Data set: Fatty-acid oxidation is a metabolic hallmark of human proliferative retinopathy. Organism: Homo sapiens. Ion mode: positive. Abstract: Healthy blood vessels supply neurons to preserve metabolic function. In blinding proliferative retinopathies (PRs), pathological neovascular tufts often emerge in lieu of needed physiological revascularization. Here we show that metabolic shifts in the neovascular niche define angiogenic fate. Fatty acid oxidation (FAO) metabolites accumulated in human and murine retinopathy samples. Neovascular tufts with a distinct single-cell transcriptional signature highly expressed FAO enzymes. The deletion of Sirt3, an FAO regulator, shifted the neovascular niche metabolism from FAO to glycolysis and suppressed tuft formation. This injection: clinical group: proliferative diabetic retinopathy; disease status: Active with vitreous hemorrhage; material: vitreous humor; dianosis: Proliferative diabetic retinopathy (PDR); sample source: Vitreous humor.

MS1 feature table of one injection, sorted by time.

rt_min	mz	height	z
0.36	144.138	1.1e6	-
0.36	116.107	4.9e5	-
0.36	144.102	3.2e5	-
0.36	88.112	2.1e5	-
0.38	146.980	1.6e5	-
0.39	114.091	1.7e6	1
0.39	144.982	3.6e5	-
0.39	157.084	2.6e5	-
0.39	250.178	1.9e5	-
0.42	184.986	1.1e5	-
0.44	135.101	8.2e5	1
0.44	89.071	1.7e5	-
0.44	130.086	1.7e5	-
0.44	141.959	1.3e5	-
0.45	182.985	2.8e5	-
0.45	167.013	1.4e5	-
0.46	142.123	1.6e5	-
0.47	125.986	1.6e5	-
0.52	114.091	1.7e6	-
0.56	140.107	1.1e6	-
0.57	124.087	1.3e6	-
0.57	123.080	1.2e5	-
0.60	85.076	6.0e5	-
0.61	114.091	1.8e6	-
0.62	173.081	1.7e5	1
0.69	114.091	1.7e6	-
0.69	82.052	4.3e5	-
0.70	83.060	1.4e6	-
0.70	123.079	4.4e5	1
0.71	85.076	4.7e5	-
0.71	110.071	1.6e5	-
0.72	140.107	1.3e6	-
0.73	114.091	1.5e6	-
0.78	114.091	1.5e6	-
0.78	85.076	3.5e5	-
0.84	140.107	1.3e6	-
0.89	85.076	4.2e5	-
0.89	82.052	4.0e5	-
0.89	123.079	3.7e5	-
0.89	81.045	1.8e5	-
0.90	124.087	1.8e6	-
0.90	140.107	1.3e6	-
0.90	223.988	9.7e5	-
0.90	200.972	1.6e5	-
0.92	110.071	2.1e5	-
0.94	140.107	1.3e6	-
0.96	217.016	1.1e5	-
0.96	114.091	1.5e6	-
0.96	137.060	1.3e5	-
0.97	83.060	1.4e6	-
0.99	85.076	3.3e5	-
1.04	232.985	3.1e5	1
1.04	152.071	1.2e5	-
1.05	229.199	1.5e5	-
1.06	85.076	5.5e5	-
1.06	82.052	4.6e5	-
1.06	123.079	4.6e5	-
1.06	110.071	1.5e5	-
1.07	134.060	4.5e5	1
1.08	228.196	1.1e6	-
1.08	133.052	2.4e5	-
1.08	110.060	1.2e5	-
1.09	215.978	2.1e5	-
1.10	265.004	1.3e5	-
1.11	250.988	1.8e5	-
1.12	369.352	1.8e5	1
1.13	317.305	1.6e5	1
1.15	275.258	2.5e5	1
1.15	303.289	1.7e5	1
1.16	421.081	5.0e5	1
1.17	110.071	1.4e5	-
1.17	96.044	1.1e6	1
1.19	361.331	2.4e5	1
1.19	463.270	1.8e5	1
1.20	378.358	3.0e5	1
1.20	449.254	1.9e5	1
1.20	392.373	1.7e5	1
1.20	406.389	1.2e5	1
1.21	364.342	4.4e5	1
1.21	347.316	2.6e5	1
1.21	333.300	1.2e5	1
1.22	319.284	4.1e5	1
1.22	85.076	3.9e5	-
1.22	336.311	3.2e5	1
1.22	421.223	2.7e5	1
1.22	123.079	2.1e5	1
1.22	82.053	1.7e5	-
1.22	350.326	1.2e5	1
1.26	85.076	5.1e5	-
1.26	82.053	3.2e5	-
1.28	507.296	1.7e5	1
1.28	405.357	1.2e5	1
1.29	422.384	2.5e5	1
1.29	502.341	1.7e5	1
1.29	493.281	1.4e5	1
1.29	391.342	1.3e5	1
1.29	436.400	1.2e5	1
1.29	450.415	1.1e5	1
1.30	140.107	1.3e6	-
1.30	408.368	3.2e5	1
